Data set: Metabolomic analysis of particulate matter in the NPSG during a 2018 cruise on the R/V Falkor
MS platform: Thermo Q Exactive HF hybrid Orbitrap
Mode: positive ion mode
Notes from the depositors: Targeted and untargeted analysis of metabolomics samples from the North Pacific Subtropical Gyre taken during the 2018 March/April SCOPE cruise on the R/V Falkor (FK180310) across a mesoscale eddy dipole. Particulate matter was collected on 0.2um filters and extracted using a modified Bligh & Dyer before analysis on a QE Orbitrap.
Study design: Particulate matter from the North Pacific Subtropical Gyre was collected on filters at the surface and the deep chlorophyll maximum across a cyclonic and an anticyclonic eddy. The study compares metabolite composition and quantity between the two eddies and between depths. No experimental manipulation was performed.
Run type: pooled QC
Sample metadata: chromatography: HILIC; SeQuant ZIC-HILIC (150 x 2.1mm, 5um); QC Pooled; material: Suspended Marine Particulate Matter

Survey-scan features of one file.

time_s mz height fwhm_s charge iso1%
587 157.086 1.3e5 551 - -
587 272.970 1.2e5 147 - -
587 106.087 1.1e5 174 - -
587 184.181 6.8e4 161 - -
587 269.175 6.5e4 58 - -
587 178.123 6.2e4 21 - -
587 283.283 5.7e4 25 - -
587 182.078 5.3e4 9 - -
587 160.097 5.1e4 42 - -
587 261.133 5.1e4 43 - -
587 297.170 4.8e4 12 - -
587 141.139 4.7e4 66 - -
587 179.143 4.6e4 15 - -
587 153.127 4.5e4 35 - -
587 93.041 4.4e4 22 - -
587 175.112 3.9e4 8 - -
587 287.149 3.9e4 9 - -
587 227.212 3.6e4 10 - -
588 303.119 1.6e5 12 - -
588 264.144 1.1e5 135 - -
588 98.069 7.0e4 113 - -
588 133.101 6.9e4 311 - -
588 226.107 6.3e4 15 - -
588 245.139 5.9e4 221 - -
588 112.087 5.6e4 16 - -
588 251.164 5.4e4 11 - -
588 390.212 5.4e4 30 - -
588 224.128 5.3e4 24 - -
588 209.154 4.9e4 22 - -
588 136.076 4.7e4 17 - -
588 286.165 4.4e4 10 - -
588 146.092 1.0e5 13 - -
589 275.071 1.5e5 14 - -
589 338.217 5.8e4 75 - -
589 183.138 5.2e4 21 - -
589 272.186 4.4e4 6 - -
589 222.024 4.2e4 13 - -
590 325.202 4.4e4 12 - -
592 228.123 7.1e4 137 - -
592 171.076 6.0e4 10 - -
592 149.060 4.9e4 28 - -
592 310.186 4.1e4 8 - -
592 237.954 3.7e4 6 - -
592 448.254 3.7e4 6 - -
593 139.123 1.8e5 327 - -
593 406.244 7.7e4 202 - -
593 210.113 6.1e4 234 - -
593 360.238 5.9e4 114 - -
593 329.158 4.4e4 7 - -
593 346.186 4.4e4 5 - -
593 95.546 4.0e4 5 - -
593 211.044 3.9e4 9 - -
594 269.138 7.9e4 108 - -
594 210.072 6.3e4 11 - -
594 214.144 5.3e4 77 - -
594 223.021 5.1e4 20 - -
594 122.970 4.9e4 35 - -
594 172.133 4.0e4 12 - -
595 222.953 5.8e4 75 - -
595 299.149 4.9e4 31 - -
596 62.982 2.2e5 72 - -
596 366.212 6.6e4 91 - -
597 273.133 6.2e4 38 - -
597 332.083 4.8e4 8 - -
598 111.044 1.4e5 158 - -
598 324.202 1.3e5 108 - -
598 243.123 1.2e5 149 - -
598 392.228 1.2e5 224 - -
598 408.259 8.3e4 134 - -
598 172.097 6.0e4 147 - -
598 224.037 5.4e4 44 - -
598 236.149 4.4e4 8 - -
598 143.107 4.4e4 12 - -
598 260.186 4.1e4 15 - -
598 364.233 1.5e5 145 - -
598 290.196 1.1e5 107 - -
598 291.069 1.0e5 11 - -
598 195.102 9.9e4 282 - -
598 95.050 8.8e4 25 - -
598 202.108 8.6e4 43 - -
598 237.149 7.4e4 180 - -
598 378.249 6.7e4 105 - -
598 394.244 6.3e4 206 - -
598 179.054 4.7e4 19 - -
598 128.118 4.1e4 12 - -
599 127.076 1.7e5 589 - -
599 352.233 1.2e5 106 - -
599 341.104 1.1e5 105 - -
599 332.207 9.4e4 122 - -
599 280.176 5.8e4 136 - -
599 83.050 5.8e4 78 - -
599 147.117 5.2e4 55 - -
599 272.149 4.8e4 35 - -
599 175.112 4.5e4 7 - -
599 222.149 4.4e4 5 - -
599 234.097 3.9e4 9 - -
600 362.217 1.7e5 159 - -
600 155.070 1.6e5 323 - -
600 304.175 1.5e5 409 - -
600 282.118 9.0e4 12 - -
600 98.097 7.2e4 286 - -
600 350.181 6.0e4 87 - -
600 232.118 5.4e4 68 - -
600 85.065 5.4e4 223 - -
600 346.186 5.0e4 12 - -
600 285.133 4.8e4 30 - -
600 292.212 4.6e4 9 - -
600 113.096 4.3e4 7 - -
600 438.270 4.3e4 5 - -
602 264.181 5.2e4 44 - -
602 271.116 4.7e4 4 - -
602 297.170 4.5e4 10 - -
602 392.264 4.0e4 22 - -
603 377.133 8.1e4 10 - -
603 89.072 8.0e4 517 - -
603 117.103 4.3e4 17 - -
603 238.951 4.0e4 11 - -
604 306.191 2.1e5 167 - -
604 360.150 1.8e5 12 - -
604 146.081 1.2e5 102 - -
604 365.106 9.9e4 12 - -
604 156.102 7.2e4 285 - -
604 304.212 7.1e4 107 - -
604 169.134 7.1e4 232 - -
604 390.249 7.0e4 183 - -
604 308.207 6.9e4 88 - -
604 246.134 6.0e4 184 - -
604 95.546 5.8e4 38 - -
604 224.128 5.7e4 15 - -
604 85.029 5.7e4 19 - -
604 225.149 5.1e4 71 - -
604 223.097 4.9e4 150 - -
604 139.087 4.8e4 9 - -
604 371.187 4.7e4 4 - -
604 313.164 4.7e4 74 - -
604 199.133 4.7e4 37 - -
604 145.050 4.5e4 11 - -
605 278.160 2.1e5 228 - -
605 377.146 1.8e5 15 - -
605 290.160 1.8e5 419 - -
605 168.044 1.7e5 218 - -
605 204.123 1.6e5 57 - -
605 139.112 1.5e5 494 - -
605 292.175 1.5e5 167 - -
605 234.134 1.5e5 321 - -
605 378.212 1.2e5 123 - -
605 246.170 1.2e5 228 - -
605 294.191 1.2e5 86 - -
605 145.986 1.1e5 595 - -
605 376.233 1.1e5 221 - -
605 255.123 8.8e4 108 - -
605 125.020 8.7e4 215 - -
605 80.980 8.6e4 115 - -
605 197.154 7.8e4 487 - -
605 167.154 7.6e4 159 - -
605 226.180 6.7e4 56 - -
605 302.160 6.4e4 175 - -
605 316.176 6.2e4 109 - -
605 332.170 5.5e4 69 - -
605 330.191 5.4e4 61 - -
605 286.165 4.6e4 23 - -
605 153.033 4.5e4 19 - -
605 185.154 4.3e4 12 - -
605 127.039 3.6e4 9 - -
606 101.060 2.0e5 511 - -
606 230.139 8.7e4 255 - -
606 348.238 6.9e4 104 - -
606 121.065 6.9e4 133 - -
606 404.264 5.2e4 51 - -
606 83.536 5.1e4 9 - -
606 196.097 4.9e4 97 - -
606 153.102 4.6e4 25 - -
606 138.055 4.5e4 7 - -
607 216.123 8.5e4 23 - -
607 287.149 4.6e4 25 - -
608 125.060 1.8e5 468 - -
608 95.049 6.9e4 10 - -
608 179.143 5.4e4 40 - -
608 450.270 3.9e4 7 - -
610 306.155 6.8e4 137 - -
610 239.164 6.1e4 71 - -
610 118.123 6.0e4 222 - -
610 177.091 5.4e4 76 - -
610 223.021 5.2e4 53 - -
611 153.055 1.2e5 163 - -
611 165.128 5.9e4 82 - -
611 327.180 5.4e4 14 - -
611 292.212 4.4e4 13 - -
612 241.144 1.4e5 329 - -
612 187.097 8.8e4 451 - -
612 177.127 7.2e4 129 - -
612 135.117 7.2e4 156 - -
612 209.154 4.5e4 21 - -
613 87.045 5.9e4 13 - -
613 274.201 5.5e4 78 - -
613 198.149 5.4e4 17 - -
613 216.086 5.3e4 21 - -
613 153.127 5.2e4 90 - -
613 119.069 4.2e4 18 - -
613 237.954 3.4e4 12 - -
